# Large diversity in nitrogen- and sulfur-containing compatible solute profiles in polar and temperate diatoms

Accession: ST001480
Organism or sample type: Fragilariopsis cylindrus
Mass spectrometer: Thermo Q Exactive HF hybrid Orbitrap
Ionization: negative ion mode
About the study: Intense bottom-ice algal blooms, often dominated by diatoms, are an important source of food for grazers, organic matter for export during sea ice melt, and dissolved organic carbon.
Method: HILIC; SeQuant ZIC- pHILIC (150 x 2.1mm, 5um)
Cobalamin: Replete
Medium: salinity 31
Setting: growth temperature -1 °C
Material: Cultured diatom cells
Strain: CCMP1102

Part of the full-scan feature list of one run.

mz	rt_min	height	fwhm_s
365.197	2.09	1.5e5	8
114.055	2.12	1.1e5	8
89.023	2.13	1.0e5	7
60.957	2.15	2.8e5	18
227.599	2.15	1.4e5	11
61.010	2.15	1.4e5	11
129.055	2.17	5.8e5	9
200.594	2.17	4.8e5	7
61.003	2.17	2.6e5	14
137.023	2.17	1.8e5	6
72.008	2.17	1.7e5	32
367.213	2.18	1.7e5	46
173.118	2.18	1.5e5	4
89.042	2.18	1.2e5	8
426.208	2.20	1.4e5	13
114.935	2.21	5.2e5	28
171.102	2.21	4.1e5	17
242.176	2.21	2.0e5	6
61.027	2.23	2.9e5	10
146.024	2.23	1.1e5	7
167.057	2.23	1.0e5	6
105.045	2.24	7.1e5	6
81.045	2.24	6.1e5	7
123.055	2.24	5.7e5	7
148.051	2.24	3.6e5	12
154.087	2.24	2.1e5	28
138.018	2.24	9.9e4	6
383.096	2.26	2.7e5	6
61.006	2.26	1.9e5	7
88.039	2.26	1.5e5	20
100.984	2.26	1.4e5	30
169.098	2.27	1.4e5	8
74.993	2.27	1.2e5	16
114.019	2.29	1.2e5	17
82.029	2.30	4.3e5	10
138.019	2.30	1.5e5	10
114.055	2.30	1.1e5	13
308.198	2.30	1.0e5	6
342.183	2.30	9.7e4	7
61.027	2.32	2.5e5	11
61.017	2.34	5.4e5	6
131.070	2.35	2.9e5	8
169.008	2.37	2.4e5	6
300.193	2.38	1.3e5	4
115.039	2.40	5.4e5	7
135.044	2.41	2.6e5	6
60.967	2.43	5.1e5	8
227.460	2.43	2.2e5	5
131.035	2.43	2.1e5	4
89.023	2.43	1.2e5	18
99.925	2.43	1.1e5	10
146.965	2.44	3.1e5	40
61.036	2.44	2.3e5	18
183.102	2.44	2.1e5	11
155.070	2.44	2.1e5	9
96.008	2.44	1.4e5	31
293.176	2.46	8.9e4	6
326.155	2.47	6.5e5	8
157.086	2.47	1.4e5	27
61.027	2.49	2.8e5	5
167.087	2.49	1.9e5	8
100.985	2.49	1.5e5	18
72.992	2.50	1.0e5	6
68.013	2.52	2.2e5	17
60.973	2.52	1.8e5	19
107.024	2.52	1.7e5	11
173.118	2.54	4.1e5	6
82.040	2.55	7.2e5	8
60.967	2.55	6.0e5	5
91.029	2.55	6.0e5	6
65.013	2.55	5.3e5	8
145.051	2.55	3.9e5	11
92.024	2.55	3.9e5	12
133.051	2.55	2.5e5	6
134.035	2.55	2.1e5	10
110.035	2.55	2.0e5	14
95.024	2.55	1.8e5	18
132.048	2.55	1.7e5	6
180.015	2.55	1.7e5	6
132.056	2.57	6.1e5	6
265.158	2.57	4.3e5	8
105.045	2.57	3.4e5	8
118.040	2.57	2.3e5	21
186.078	2.57	1.8e5	7
150.066	2.57	1.6e5	11
213.074	2.58	2.3e5	19
227.202	2.58	1.4e5	13
357.215	2.60	1.4e5	11
193.066	2.61	1.5e5	6
171.024	2.61	1.2e5	5
61.027	2.63	2.2e5	6
237.124	2.66	7.0e5	13
158.081	2.66	2.7e5	6
149.986	2.67	5.1e5	4
140.009	2.67	3.9e5	5
312.171	2.67	3.6e5	4
141.055	2.67	1.4e5	4
117.018	2.67	1.2e5	24
74.990	2.69	7.0e5	5
209.095	2.69	5.6e5	4
178.027	2.69	5.1e5	3
284.162	2.69	4.9e5	4
143.071	2.69	3.2e5	5
463.282	2.69	3.1e5	7
60.979	2.69	2.8e5	62
159.102	2.69	2.7e5	6
201.124	2.69	2.5e5	4
114.019	2.69	2.0e5	9
215.049	2.69	1.7e5	6
134.894	2.69	1.3e5	7
60.869	2.70	5.4e5	18
61.017	2.72	4.7e5	13
99.019	2.72	9.8e4	8
60.957	2.75	2.9e5	9
72.008	2.75	1.1e5	10
80.011	2.77	1.1e5	6
61.115	2.78	5.5e5	38
61.005	2.78	3.2e5	13
227.460	2.78	1.7e5	20
61.027	2.80	2.7e5	43
60.979	2.80	2.6e5	24
204.124	2.80	1.9e5	21
150.066	2.80	1.6e5	8
61.011	2.81	1.9e5	23
167.057	2.81	1.1e5	11
74.993	2.83	2.6e5	12
339.904	2.83	2.4e5	21
65.013	2.87	4.3e5	4
145.051	2.87	3.9e5	4
169.098	2.87	1.1e5	11
337.906	2.89	5.2e5	42
115.039	2.89	1.4e5	32
133.050	2.90	2.6e5	6
89.023	2.90	1.3e5	16
88.039	2.90	1.1e5	8
80.011	2.90	1.0e5	7
61.017	2.94	3.7e5	6
167.057	2.95	1.1e5	6
91.029	2.97	6.4e5	5
82.040	2.97	6.1e5	4
61.115	2.97	5.3e5	12
68.013	2.97	3.8e5	5
134.035	2.97	3.0e5	7
72.008	2.97	1.5e5	16
132.056	2.98	5.0e5	9
92.024	2.98	4.6e5	13
82.029	2.98	3.9e5	6
163.062	2.98	2.1e5	13
128.034	2.98	1.9e5	74
99.019	2.98	1.5e5	12
164.035	3.03	2.4e5	71
227.456	3.04	2.2e5	33
157.015	3.09	5.6e5	205
61.027	3.09	2.7e5	30
92.049	3.11	2.2e5	24
141.000	3.11	1.6e5	28
214.080	3.12	2.5e5	18
63.999	3.14	1.4e5	17
88.039	3.15	1.0e5	16
239.140	3.15	9.1e4	15
60.977	3.18	2.0e5	13
134.046	3.20	1.8e5	37
114.935	3.21	4.7e5	6
165.019	3.21	1.5e5	15
122.967	3.21	1.1e5	6
145.051	3.23	4.4e5	9
150.066	3.23	2.8e5	14
110.035	3.23	2.5e5	6
95.024	3.23	2.2e5	9
167.931	3.23	1.8e5	7
100.039	3.23	9.1e4	13
121.040	3.26	3.1e5	18
88.003	3.26	1.3e5	51
96.008	3.27	1.7e5	53
114.055	3.27	1.1e5	20
114.019	3.29	1.4e5	9
84.950	3.32	3.9e5	21
239.140	3.32	1.2e5	13
61.011	3.34	1.5e5	6
95.024	3.34	1.0e5	16
109.941	3.35	1.1e5	7
114.935	3.37	5.0e5	14
199.170	3.38	1.8e5	172
115.003	3.38	1.3e5	10
277.145	3.38	1.1e5	11
186.006	3.40	1.4e5	34
100.985	3.40	1.4e5	42
206.163	3.40	9.7e4	14
134.894	3.40	7.3e4	7
293.176	3.43	1.0e5	4
61.027	3.47	3.1e5	49
82.029	3.47	3.0e5	12
89.023	3.47	1.3e5	24
99.019	3.47	1.1e5	18
117.018	3.51	1.2e5	19
235.121	3.51	1.0e5	16
82.040	3.52	6.7e5	12
133.051	3.52	4.0e5	9
145.051	3.52	3.5e5	10
163.062	3.52	2.7e5	10
136.051	3.52	2.6e5	9
124.051	3.52	2.6e5	12
173.083	3.52	2.1e5	9
122.035	3.52	2.0e5	8
162.066	3.52	2.0e5	8
138.066	3.52	2.0e5	10
107.024	3.52	1.8e5	9
175.062	3.52	1.7e5	9
87.008	3.54	4.6e5	34
120.056	3.54	4.1e5	7
121.051	3.54	3.3e5	10
171.067	3.54	3.0e5	9
157.051	3.54	2.8e5	9
131.035	3.54	2.5e5	15
118.040	3.54	2.2e5	11
172.062	3.54	1.3e5	13
114.935	3.55	5.4e5	11
227.453	3.55	1.8e5	10
105.045	3.57	4.3e5	10
150.066	3.57	2.2e5	11
125.035	3.57	2.1e5	20
61.010	3.57	1.6e5	10
114.055	3.57	1.3e5	23
132.056	3.58	6.9e5	7
86.024	3.58	3.1e5	10
130.040	3.58	3.1e5	11
111.055	3.58	2.3e5	16
96.056	3.58	1.1e5	6
100.984	3.61	1.3e5	12
88.003	3.63	1.2e5	19
72.992	3.63	1.2e5	8
143.070	3.63	1.1e5	8
283.637	3.63	7.4e4	6
171.138	3.66	1.9e5	74
214.080	3.69	2.1e5	11
206.163	3.71	1.0e5	16
91.029	3.72	6.1e5	5
123.055	3.72	3.0e5	31
132.056	3.74	6.0e5	6
60.967	3.74	5.6e5	11
120.056	3.74	5.2e5	5
130.040	3.74	3.6e5	6
121.051	3.74	3.3e5	6
61.004	3.74	2.7e5	8
134.035	3.74	2.6e5	9
126.904	3.74	1.7e5	19
227.450	3.75	2.1e5	16
88.039	3.75	1.1e5	15
114.935	3.77	5.0e5	6
71.013	3.77	2.8e5	40
227.454	3.77	2.2e5	31
161.913	3.80	5.4e5	21
65.997	3.80	2.0e5	6
61.017	3.81	5.9e5	11
61.998	3.81	2.4e5	14
250.892	3.81	2.4e5	18
61.017	3.83	5.4e5	33
273.077	3.83	2.0e5	20
65.013	3.86	3.9e5	18
111.055	3.86	1.8e5	22
95.024	3.86	1.5e5	12
96.056	3.86	1.4e5	17
124.051	3.86	1.2e5	11
248.894	3.88	5.9e5	16
145.051	3.89	4.4e5	7
171.067	3.89	3.2e5	9
159.067	3.89	2.9e5	9
131.035	3.89	2.3e5	10
150.066	3.89	1.9e5	11
115.920	3.89	1.9e5	13
165.019	3.89	1.2e5	6
146.071	3.89	1.0e5	16
62.984	3.91	4.7e5	19
134.894	3.91	1.0e5	9
62.991	3.92	2.1e5	11
231.943	3.92	1.8e5	23
316.921	3.92	1.3e5	15
168.059	3.94	4.2e5	24
114.935	4.00	5.3e5	15
74.024	4.00	1.2e5	6
121.028	4.00	1.1e5	6
61.007	4.01	2.5e5	21
61.001	4.03	6.0e5	6
115.039	4.03	1.6e5	71
60.973	4.03	1.3e5	14
101.060	4.03	1.1e5	6
61.027	4.04	3.1e5	10
117.018	4.12	9.0e4	7
61.027	4.15	2.7e5	10
60.957	4.15	2.7e5	9
111.019	4.15	1.8e5	25
117.928	4.15	1.3e5	9
227.449	4.17	2.1e5	27
178.081	4.18	2.4e5	18
114.055	4.18	1.2e5	35
114.019	4.18	1.0e5	13
283.637	4.18	8.2e4	12
91.029	4.20	7.2e5	5
213.074	4.20	2.1e5	11
107.024	4.20	2.0e5	10
114.935	4.21	4.7e5	4
105.045	4.23	7.3e5	6
130.040	4.23	7.0e5	7
121.051	4.23	6.3e5	7
145.051	4.23	6.3e5	8
131.035	4.23	5.6e5	7
136.051	4.23	4.3e5	7
163.062	4.23	4.0e5	6
159.067	4.23	3.9e5	8
150.066	4.23	3.7e5	9
123.055	4.23	3.6e5	8
110.035	4.23	2.8e5	6
172.061	4.23	2.7e5	9
124.051	4.23	2.1e5	6
116.024	4.23	2.0e5	8
177.078	4.23	1.6e5	9
187.108	4.23	1.1e5	12
180.093	4.25	4.1e5	35
148.051	4.26	4.0e5	7
73.028	4.26	2.7e5	36
311.169	4.26	2.1e5	35
114.935	4.28	4.4e5	4
135.097	4.28	1.7e5	22
61.115	4.29	5.0e5	15
60.869	4.29	4.9e5	8
61.003	4.31	4.6e5	11
214.080	4.31	2.4e5	18
63.999	4.32	1.7e5	14
117.018	4.32	1.4e5	10
96.008	4.32	1.2e5	9
102.055	4.34	2.2e5	19
61.027	4.35	2.8e5	28
227.201	4.35	1.8e5	84
101.060	4.35	1.5e5	24
114.935	4.37	5.3e5	5
118.040	4.38	1.5e5	8
117.928	4.40	1.8e5	25
164.035	4.40	1.4e5	49
154.086	4.42	1.9e5	66
87.008	4.42	1.3e5	16
61.004	4.46	3.0e5	7
214.081	4.46	1.9e5	8
101.023	4.46	1.2e5	9
65.013	4.48	4.4e5	17
163.062	4.48	1.7e5	10
99.019	4.48	1.4e5	7
96.008	4.48	1.3e5	12
88.003	4.48	1.2e5	17
165.019	4.52	2.2e5	7
125.035	4.54	1.3e5	7
60.869	4.55	5.1e5	11
61.115	4.55	5.1e5	32
60.957	4.57	3.0e5	37
61.027	4.57	3.0e5	8
96.984	4.57	9.6e4	6
132.056	4.59	7.4e5	6
60.869	4.59	5.1e5	14
120.056	4.59	4.2e5	5
60.980	4.60	2.5e5	23
61.016	4.62	5.4e5	6
63.999	4.62	1.4e5	15
165.074	4.63	1.3e5	5
171.011	4.65	3.7e5	87
227.451	4.68	2.2e5	29
325.185	4.68	1.9e5	23
61.005	4.71	2.8e5	20
60.973	4.71	1.6e5	40
128.034	4.71	1.3e5	23
124.051	4.71	1.1e5	6
107.024	4.72	1.2e5	6
168.049	4.74	9.9e4	8
148.051	4.76	1.8e5	14
110.035	4.76	1.5e5	12
114.055	4.76	1.2e5	9
283.637	4.76	1.0e5	23
114.935	4.77	5.5e5	24
61.017	4.77	5.2e5	5
132.056	4.79	5.7e5	8
120.056	4.79	4.1e5	7
171.067	4.79	4.0e5	6
105.045	4.79	3.5e5	6
130.040	4.79	3.1e5	8
131.035	4.79	2.8e5	10
145.051	4.79	2.6e5	14
214.081	4.79	2.4e5	6
147.067	4.79	2.1e5	6
136.051	4.79	1.9e5	10
133.051	4.79	1.9e5	8
159.067	4.79	1.8e5	19
61.010	4.79	1.8e5	8
121.028	4.79	1.8e5	40
163.062	4.79	1.8e5	8
150.066	4.79	1.6e5	19
65.013	4.80	3.4e5	12
194.905	4.80	1.8e5	43
111.055	4.80	1.5e5	16
138.066	4.80	1.4e5	6
114.019	4.80	1.1e5	11
88.039	4.80	1.0e5	9
277.145	4.82	9.3e4	7
